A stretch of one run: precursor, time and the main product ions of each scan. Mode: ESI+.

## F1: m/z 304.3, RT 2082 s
70-100%: m/z 304.3
30-70%: m/z 300.0
10-30%: m/z 104.1 / 147.9 / 161.1 / 166.5 / 174.1 / 184.1 / 212.1 / 212.2 / 213.2 / 231.5 / 239.0 / 239.1 / 240.1 / 262.8 / 265.1 / 267.6 / 268.9 / 277.6 / 283.6 / 285.3 / 290.2 / 302.2 / 304.2
0-10%: m/z 137.2 / 168.8 / 241.8

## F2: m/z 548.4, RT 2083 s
70-100%: m/z 184.1
30-70%: m/z 548.4
10-30%: m/z 55.5 / 79.9 / 84.9 / 89.1 / 98.2 / 125.0 / 130.7 / 177.1 / 208.0 / 248.0 / 260.1 / 280.1 / 324.8 / 362.3 / 365.3 / 369.7 / 400.8 / 409.3 / 413.8 / 463.3 / 475.2 / 476.9 / 490.8 / 509.2 / 544.3 / 546.4

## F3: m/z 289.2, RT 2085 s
70-100%: m/z 289.2
30-70%: m/z 116.4 / 121.0 / 159.1 / 162.9 / 197.0 / 232.9 / 233.1 / 251.1 / 260.2 / 269.0 / 277.6
10-30%: m/z 90.9 / 98.0 / 133.2 / 199.7 / 214.7 / 270.2 / 271.9 / 278.9

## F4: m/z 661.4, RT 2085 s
70-100%: m/z 661.4
30-70%: m/z 94.0 / 110.8 / 145.1 / 184.1 / 191.1 / 193.1 / 217.0 / 226.7 / 271.0 / 299.1 / 338.3 / 341.3 / 372.2 / 389.2 / 389.3 / 416.8 / 449.2 / 485.4 / 486.4 / 495.3 / 537.8 / 586.3 / 594.3 / 616.3 / 659.3 / 661.4 / 661.5

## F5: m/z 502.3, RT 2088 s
70-100%: m/z 459.2 / 502.3
30-70%: m/z 101.0 / 133.1 / 190.0 / 191.1 / 227.0 / 255.2 / 281.2 / 321.7 / 322.9 / 325.2 / 339.2 / 339.3 / 340.9 / 360.9 / 391.9 / 431.3 / 441.2 / 442.8 / 443.2 / 458.4 / 499.4
10-30%: m/z 129.1 / 300.9 / 317.9 / 434.5 / 500.4

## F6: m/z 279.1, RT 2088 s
70-100%: m/z 195.1
30-70%: m/z 70.9 / 109.1 / 136.9 / 148.5 / 152.1 / 162.6 / 167.1 / 180.0 / 181.1 / 199.0 / 212.9 / 213.0 / 219.2 / 251.1 / 251.9 / 254.1 / 256.1
10-30%: m/z 117.1 / 119.1 / 137.0 / 177.1 / 178.1 / 223.1 / 236.1 / 259.6 / 268.6 / 278.9

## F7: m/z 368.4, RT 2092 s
70-100%: m/z 368.4
10-30%: m/z 99.9 / 109.1 / 109.3 / 116.1 / 126.2 / 139.1 / 155.5 / 159.0 / 177.2 / 189.1 / 222.1 / 277.0 / 288.0 / 299.2 / 317.9 / 322.7 / 322.9 / 326.3 / 331.6 / 332.1 / 342.2 / 363.7 / 366.2 / 366.7 / 368.2 / 368.3 / 368.3

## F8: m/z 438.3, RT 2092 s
70-100%: m/z 438.3 / 438.3
30-70%: m/z 154.7 / 157.5 / 227.0 / 234.0 / 247.3 / 253.1 / 267.3 / 284.3 / 303.0 / 405.6 / 420.3 / 421.3
10-30%: m/z 135.2 / 199.2 / 206.1 / 222.9 / 248.9 / 266.3 / 285.3 / 337.2 / 371.2 / 395.1 / 400.2 / 410.8 / 428.3 / 438.2

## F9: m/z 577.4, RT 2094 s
70-100%: m/z 577.4
30-70%: m/z 152.6 / 170.6 / 184.1 / 222.1 / 231.1 / 286.0 / 322.1 / 341.2 / 424.9 / 434.3 / 495.1 / 508.4 / 520.2 / 533.2 / 538.2 / 540.3 / 556.1 / 573.9 / 575.3 / 575.4 / 577.2 / 577.3
10-30%: m/z 118.1 / 184.1 / 289.2 / 321.2 / 423.3

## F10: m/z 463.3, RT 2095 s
70-100%: m/z 303.1 / 423.3 / 460.3 / 461.3
30-70%: m/z 172.9 / 173.0 / 187.1 / 191.7 / 240.2 / 246.1 / 272.1 / 273.1 / 275.2 / 281.2 / 298.6 / 299.7 / 314.9 / 331.2 / 337.2 / 348.2 / 401.2 / 413.8 / 440.3 / 443.2 / 460.3 / 461.3 / 463.3 / 463.3

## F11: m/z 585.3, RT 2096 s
70-100%: m/z 299.1
10-30%: m/z 272.1 / 300.1
0-10%: m/z 154.1 / 170.1 / 184.1 / 184.1 / 199.1 / 200.1 / 202.2 / 204.1 / 225.1 / 254.1 / 255.2 / 260.0 / 269.0 / 270.1 / 272.0 / 285.2 / 286.1 / 299.2 / 300.0 / 317.2 / 346.0 / 453.8 / 497.2 / 528.3 / 585.3

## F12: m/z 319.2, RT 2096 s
70-100%: m/z 319.2
30-70%: m/z 232.0 / 275.2 / 298.6 / 301.2 / 317.3 / 319.3
10-30%: m/z 55.3 / 82.3 / 123.1 / 214.2 / 236.1 / 254.9 / 279.1 / 282.1 / 317.2 / 317.3 / 319.1
0-10%: m/z 48.1

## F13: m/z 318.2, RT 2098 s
70-100%: m/z 318.2
30-70%: m/z 191.0 / 316.2 / 318.3
10-30%: m/z 45.4 / 45.8 / 77.1 / 109.9 / 142.3 / 164.8 / 190.2 / 242.9 / 279.1 / 293.1 / 299.1 / 301.2 / 303.2 / 313.1 / 318.1
0-10%: m/z 160.5 / 237.4 / 304.2

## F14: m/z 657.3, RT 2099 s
70-100%: m/z 299.1 / 371.2 / 372.2
30-70%: m/z 373.2
10-30%: m/z 144.1 / 170.4 / 177.0 / 205.0 / 224.1 / 253.1 / 277.5 / 299.2 / 300.1 / 300.2 / 307.8 / 359.1 / 371.1 / 372.2 / 477.3 / 481.3 / 481.4 / 492.8 / 553.1 / 622.7 / 636.7 / 638.7 / 655.3 / 657.3

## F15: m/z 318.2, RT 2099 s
70-100%: m/z 318.2
30-70%: m/z 121.0 / 163.1 / 178.9 / 227.0 / 273.2 / 277.1 / 291.2 / 299.2 / 301.2 / 310.7 / 316.2
10-30%: m/z 109.0 / 163.9 / 204.4 / 210.0 / 221.0 / 227.2 / 302.1 / 316.1 / 316.2
0-10%: m/z 189.4 / 260.7

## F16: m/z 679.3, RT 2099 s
70-100%: m/z 309.1 / 381.1
30-70%: m/z 97.0 / 110.7 / 123.1 / 133.1 / 175.1 / 222.6 / 235.2 / 263.1 / 272.1 / 303.1 / 321.1 / 332.7 / 357.3 / 364.8 / 394.1 / 544.3 / 642.8 / 672.9 / 677.4 / 679.3 / 679.3
10-30%: m/z 94.3 / 304.1 / 395.2 / 407.0 / 633.3

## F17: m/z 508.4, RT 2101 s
70-100%: m/z 508.4
30-70%: m/z 104.1 / 143.1 / 185.1 / 219.0 / 244.1 / 264.9 / 306.9 / 323.1 / 335.1 / 365.3 / 366.3 / 368.3 / 371.2 / 376.9 / 402.3 / 425.3 / 439.1 / 453.3 / 465.4 / 466.7 / 505.2 / 508.3
10-30%: m/z 125.1 / 184.1 / 342.9 / 373.2 / 404.1

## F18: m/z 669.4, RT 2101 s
70-100%: m/z 669.4
30-70%: m/z 147.5 / 184.1 / 195.1 / 203.0 / 229.2 / 291.2 / 312.3 / 377.2 / 420.2 / 501.3 / 519.7 / 537.0 / 558.8 / 646.2
10-30%: m/z 97.1 / 149.1 / 216.1 / 393.3 / 461.9 / 468.8 / 532.3 / 593.1 / 624.2 / 625.4 / 666.5 / 669.2 / 669.6

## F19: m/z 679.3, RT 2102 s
70-100%: m/z 679.3
30-70%: m/z 114.4 / 185.1 / 187.1 / 245.1 / 277.1 / 301.9 / 303.0 / 309.1 / 318.6 / 321.1 / 333.3 / 341.3 / 355.1 / 381.1 / 382.1 / 393.2 / 408.1 / 447.0 / 507.8 / 512.1 / 545.9 / 591.3 / 620.7 / 660.0 / 675.5 / 679.4
10-30%: m/z 585.8

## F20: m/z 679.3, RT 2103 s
70-100%: m/z 309.1 / 310.1 / 679.3
30-70%: m/z 78.0 / 87.6 / 127.4 / 175.5 / 210.4 / 239.1 / 262.3 / 263.1 / 280.4 / 303.1 / 312.1 / 312.2 / 321.1 / 322.2 / 393.1 / 495.4 / 497.3 / 544.3 / 544.3 / 587.7 / 604.7 / 655.4 / 675.3 / 676.5 / 677.0

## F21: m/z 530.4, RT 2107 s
70-100%: m/z 530.4
30-70%: m/z 119.1 / 147.0 / 208.0 / 209.1 / 226.0 / 256.9 / 284.1 / 321.2 / 375.1 / 398.8 / 401.8 / 405.3 / 405.8 / 406.2 / 435.2 / 457.7 / 459.8 / 464.3 / 466.8 / 471.3 / 485.3 / 528.7 / 530.3 / 530.4
10-30%: m/z 107.1 / 335.5 / 346.9

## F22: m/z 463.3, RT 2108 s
70-100%: m/z 423.3
30-70%: m/z 95.1 / 99.0 / 123.1 / 124.0 / 173.0 / 199.0 / 215.2 / 215.7 / 279.1 / 302.7 / 312.9 / 317.2 / 341.3 / 366.1 / 446.3 / 448.3 / 448.3 / 449.3 / 463.4
10-30%: m/z 65.7 / 159.0 / 172.9 / 325.3 / 327.2 / 339.2 / 399.2 / 447.3

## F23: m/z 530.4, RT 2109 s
70-100%: m/z 104.1 / 171.0 / 472.3 / 528.3 / 530.4
30-70%: m/z 107.1 / 121.0 / 125.0 / 133.1 / 135.1 / 147.0 / 195.0 / 203.8 / 213.6 / 365.2 / 378.8 / 387.3 / 450.9 / 462.1 / 470.6 / 498.5 / 507.8 / 510.0 / 511.2 / 527.9 / 528.5 / 530.2 / 530.5

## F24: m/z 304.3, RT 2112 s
70-100%: m/z 304.3
30-70%: m/z 123.5 / 185.1 / 206.6 / 214.0 / 284.2 / 290.7 / 304.1
10-30%: m/z 77.2 / 77.3 / 99.0 / 133.1 / 134.2 / 136.9 / 159.1 / 177.0 / 192.9 / 212.2 / 280.1 / 282.2 / 295.9

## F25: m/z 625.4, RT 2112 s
70-100%: m/z 625.4 / 625.4
30-70%: m/z 125.0 / 142.1 / 186.1 / 224.0 / 226.9 / 293.0 / 313.1 / 400.8 / 413.8 / 556.8 / 578.3 / 578.8 / 604.4
10-30%: m/z 94.8 / 229.0 / 441.3 / 489.1 / 495.8 / 511.8 / 530.4 / 534.0 / 537.8 / 561.3 / 592.5 / 622.0 / 622.4

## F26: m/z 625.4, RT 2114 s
70-100%: m/z 625.4
10-30%: m/z 118.0 / 164.9 / 168.0 / 184.1 / 184.1 / 203.1 / 235.2 / 310.3 / 425.3 / 471.2 / 485.3 / 533.2 / 578.3 / 599.3 / 608.8 / 622.4 / 622.4 / 622.5 / 623.3
0-10%: m/z 177.0 / 308.9 / 312.0 / 356.9 / 487.3 / 552.2 / 555.2 / 562.4

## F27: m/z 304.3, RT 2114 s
70-100%: m/z 304.3
30-70%: m/z 48.8 / 111.3 / 123.0 / 129.1 / 158.5 / 168.0 / 207.9 / 212.2 / 214.1 / 228.1 / 243.2 / 261.1 / 263.6 / 263.9 / 269.2 / 270.0 / 283.2 / 285.3
10-30%: m/z 196.9 / 209.5 / 220.3 / 222.1 / 240.1 / 241.2 / 247.2
0-10%: m/z 48.8 / 143.9

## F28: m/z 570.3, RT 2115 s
70-100%: m/z 570.3
30-70%: m/z 60.0 / 104.1 / 147.0 / 160.0 / 165.1 / 185.1 / 281.9 / 313.3 / 347.3 / 359.1 / 371.2 / 383.1 / 385.3 / 427.3 / 461.8 / 469.2 / 481.2 / 494.3 / 500.3 / 511.3 / 548.4 / 549.3 / 557.3 / 567.2 / 567.3 / 568.4
10-30%: m/z 500.8

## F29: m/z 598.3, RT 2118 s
70-100%: m/z 530.4 / 596.4
30-70%: m/z 104.1 / 155.1 / 181.1 / 184.1 / 207.2 / 233.1 / 316.2 / 358.3 / 361.3 / 391.2 / 423.8 / 454.3 / 468.3 / 473.3 / 477.3 / 518.8 / 531.4 / 532.3 / 541.2 / 552.3 / 558.5 / 573.3 / 595.4 / 596.3 / 598.3 / 598.4

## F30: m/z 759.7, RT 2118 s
70-100%: m/z 184.1
10-30%: m/z 53.0 / 110.5 / 184.0 / 185.1 / 225.5 / 390.2 / 490.8
0-10%: m/z 64.2 / 69.3 / 69.7 / 125.0 / 140.0 / 227.7 / 299.3 / 328.6 / 447.2 / 510.4 / 523.6 / 525.4 / 526.2 / 530.3 / 647.8 / 667.7 / 681.5 / 707.4 / 741.0 / 757.6

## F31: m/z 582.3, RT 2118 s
70-100%: m/z 299.1
10-30%: m/z 210.1 / 212.1 / 300.1 / 443.3 / 512.3 / 580.4 / 580.4
0-10%: m/z 112.9 / 160.0 / 166.1 / 184.1 / 222.9 / 264.1 / 271.2 / 284.1 / 286.1 / 299.2 / 308.9 / 340.2 / 376.2 / 440.8 / 443.3 / 451.3 / 520.2 / 561.3 / 563.2 / 579.4

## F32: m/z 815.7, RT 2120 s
70-100%: m/z 184.1
30-70%: m/z 815.7
10-30%: m/z 101.0 / 121.0 / 125.0 / 150.0 / 159.0 / 165.0 / 184.2 / 185.1 / 246.1 / 288.0 / 308.9 / 323.7 / 438.8 / 490.3 / 530.3 / 615.7 / 732.4 / 748.7 / 752.6 / 794.7 / 811.6 / 811.6 / 812.7 / 813.4 / 813.7 / 815.5

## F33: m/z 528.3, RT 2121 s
70-100%: m/z 471.3
30-70%: m/z 55.7 / 105.1 / 168.1 / 184.1 / 210.1 / 213.1 / 241.5 / 259.0 / 282.1 / 305.2 / 327.3 / 362.9 / 369.1 / 385.3 / 424.9 / 444.1 / 444.8 / 467.3 / 471.3 / 473.3 / 487.3 / 526.2 / 526.3 / 526.5 / 526.5 / 528.3 / 528.4

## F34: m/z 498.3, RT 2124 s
70-100%: m/z 464.3
30-70%: m/z 59.1 / 146.1 / 149.1 / 159.0 / 161.1 / 161.1 / 182.0 / 184.0 / 189.2 / 208.1 / 212.4 / 217.2 / 242.1 / 272.2 / 286.2 / 313.3 / 314.3 / 376.3 / 438.8 / 441.2 / 464.2 / 464.3 / 465.3 / 477.8 / 481.4 / 496.3 / 498.5

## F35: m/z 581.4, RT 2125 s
70-100%: m/z 299.1
10-30%: m/z 102.1 / 168.2 / 271.1 / 298.1 / 581.4
0-10%: m/z 78.7 / 111.0 / 177.3 / 183.1 / 184.1 / 238.6 / 270.1 / 283.1 / 283.2 / 284.9 / 286.1 / 297.1 / 300.1 / 370.8 / 439.8 / 511.3 / 512.3 / 524.8 / 525.8 / 538.3 / 551.3 / 579.3

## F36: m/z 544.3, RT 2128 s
70-100%: m/z 184.1 / 544.3
30-70%: m/z 104.1 / 110.9 / 119.1 / 137.0 / 152.1 / 184.1 / 354.3 / 507.3 / 510.5 / 514.3 / 520.3 / 528.3 / 544.3
10-30%: m/z 162.0 / 234.2 / 270.3 / 340.2 / 369.3 / 393.3 / 433.6 / 464.3 / 485.3 / 502.2 / 523.3 / 542.3 / 544.4

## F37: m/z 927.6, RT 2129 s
70-100%: m/z 464.3 / 923.0 / 924.0
30-70%: m/z 208.0 / 292.3 / 339.5 / 784.0 / 866.5 / 923.1 / 925.0 / 927.6 / 927.6
10-30%: m/z 177.0 / 250.0 / 310.3 / 464.4 / 465.3 / 466.3 / 508.3 / 673.2 / 701.7 / 758.3 / 791.0 / 841.5 / 843.5 / 862.1 / 889.9 / 924.7

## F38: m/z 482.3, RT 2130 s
70-100%: m/z 121.0 / 177.0 / 323.2 / 425.2 / 443.3 / 465.3
30-70%: m/z 144.1 / 168.0 / 195.0 / 199.1 / 210.2 / 239.2 / 300.9 / 313.3 / 316.2 / 337.1 / 339.3 / 372.9 / 414.3 / 419.3 / 423.0 / 445.4 / 455.3 / 464.3 / 466.3 / 475.4 / 482.3 / 482.3

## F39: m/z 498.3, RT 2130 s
70-100%: m/z 464.3
30-70%: m/z 64.8 / 149.1 / 151.1 / 155.0 / 175.2 / 184.1 / 225.2 / 226.9 / 227.0 / 243.2 / 257.2 / 267.1 / 300.1 / 310.3 / 316.2 / 340.9 / 354.3 / 393.2 / 432.8 / 465.3 / 478.3 / 478.8 / 486.3 / 496.3 / 496.3 / 496.4 / 498.3

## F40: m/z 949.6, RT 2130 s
70-100%: m/z 486.3
30-70%: m/z 283.1 / 327.2 / 539.2 / 605.6 / 641.5 / 753.5 / 806.5 / 812.7 / 822.3 / 833.0 / 865.1 / 872.4 / 892.9 / 901.4 / 903.2 / 949.5
10-30%: m/z 447.2 / 526.3 / 612.2 / 621.2 / 695.2 / 719.4 / 766.7 / 774.5 / 810.6 / 811.6 / 836.7

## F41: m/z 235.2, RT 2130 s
70-100%: m/z 235.2
30-70%: m/z 143.7 / 163.1
10-30%: m/z 105.1 / 135.1 / 162.8 / 166.9 / 219.1 / 225.1 / 234.8 / 235.1 / 235.1
0-10%: m/z 80.2 / 183.9 / 235.3

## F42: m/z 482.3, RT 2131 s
70-100%: m/z 443.3
30-70%: m/z 177.0 / 463.3 / 464.3
10-30%: m/z 73.2 / 109.1 / 125.3 / 126.0 / 146.0 / 308.3 / 328.8 / 339.3 / 339.3 / 363.3 / 383.3 / 412.3 / 414.3 / 425.3 / 425.3 / 426.2 / 438.5 / 439.1 / 443.3 / 458.2 / 464.3 / 479.3 / 479.3 / 482.4

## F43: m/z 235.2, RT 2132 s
70-100%: m/z 235.2
30-70%: m/z 179.1 / 211.6 / 235.1
10-30%: m/z 45.3 / 133.1 / 134.1 / 136.1 / 178.1 / 194.1 / 219.1 / 235.0 / 235.1 / 235.5
0-10%: m/z 153.9 / 231.7

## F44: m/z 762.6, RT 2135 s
70-100%: m/z 184.1
10-30%: m/z 185.1 / 762.6
0-10%: m/z 63.0 / 68.2 / 89.6 / 103.0 / 118.0 / 125.0 / 140.4 / 146.8 / 151.8 / 154.3 / 155.7 / 165.1 / 168.0 / 231.1 / 237.2 / 299.1 / 311.2 / 351.2 / 360.7 / 411.0 / 478.3 / 545.4 / 686.6 / 752.0 / 759.6

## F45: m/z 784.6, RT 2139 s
70-100%: m/z 184.1
10-30%: m/z 82.1 / 123.1 / 147.0 / 336.3 / 579.5 / 580.5 / 725.5 / 784.6
0-10%: m/z 47.3 / 101.5 / 106.9 / 125.0 / 125.9 / 293.2 / 312.3 / 313.3 / 473.3 / 531.8 / 570.4 / 601.3 / 602.7 / 604.8 / 763.4 / 780.6 / 782.2 / 782.5 / 784.9

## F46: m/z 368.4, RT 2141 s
70-100%: m/z 368.4
10-30%: m/z 59.5 / 99.2 / 122.0 / 127.0 / 143.1 / 149.1 / 173.1 / 204.2 / 205.2 / 226.2 / 242.2 / 292.6 / 297.1 / 298.7 / 299.1 / 324.3 / 328.8 / 330.8 / 331.3 / 342.3 / 352.3 / 352.4 / 353.3 / 355.2 / 365.2 / 366.2 / 368.1

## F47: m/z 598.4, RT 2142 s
70-100%: m/z 184.1 / 598.4
30-70%: m/z 111.1 / 181.1 / 186.1 / 198.9 / 222.2 / 455.3 / 513.2 / 518.8 / 533.8 / 555.3 / 556.2 / 577.7 / 582.3 / 595.4 / 596.4 / 598.6
10-30%: m/z 139.0 / 238.4 / 249.2 / 339.3 / 422.2 / 516.3 / 583.8 / 593.9 / 595.4 / 598.5

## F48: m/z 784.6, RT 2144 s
70-100%: m/z 184.1
10-30%: m/z 579.5 / 601.5 / 725.5
0-10%: m/z 55.8 / 56.4 / 63.5 / 83.9 / 88.8 / 99.0 / 115.8 / 123.4 / 143.0 / 164.2 / 181.9 / 185.1 / 213.7 / 235.1 / 270.4 / 325.2 / 343.1 / 473.3 / 536.8 / 691.2 / 782.3 / 782.5 / 784.6 / 784.7

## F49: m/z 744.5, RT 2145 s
70-100%: m/z 603.5
30-70%: m/z 147.0 / 165.1 / 168.0 / 184.1 / 255.1 / 300.1 / 309.1 / 316.7 / 390.2 / 417.3 / 439.3 / 462.3 / 519.9 / 534.0 / 559.5 / 560.4 / 576.5 / 603.6 / 604.1 / 604.5 / 607.5 / 662.8 / 672.2 / 684.1 / 741.5 / 744.4 / 744.7

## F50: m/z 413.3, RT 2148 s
70-100%: m/z 413.3
30-70%: m/z 98.2 / 149.9 / 184.1 / 222.9 / 283.2 / 299.2 / 306.9 / 319.3 / 321.2 / 331.9 / 381.8 / 398.8
10-30%: m/z 171.1 / 181.0 / 181.8 / 251.1 / 278.9 / 280.9 / 302.1 / 312.4 / 339.0 / 339.2 / 368.9 / 369.9 / 374.8 / 411.2 / 413.2

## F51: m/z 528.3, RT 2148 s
70-100%: m/z 528.3
30-70%: m/z 104.1 / 121.0 / 124.0 / 125.2 / 135.1 / 164.0 / 249.1 / 273.2 / 340.3 / 364.3 / 368.3 / 371.7 / 383.1 / 389.3 / 391.7 / 410.3 / 462.3 / 467.2 / 471.6 / 485.2 / 487.2 / 516.3 / 520.0 / 525.3 / 526.5 / 528.1 / 528.2

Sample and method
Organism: Mus musculus
Instrument: maXis
Material: intestine
Dataset: Autism MIA mouse model 20140808
Tags: proteomics
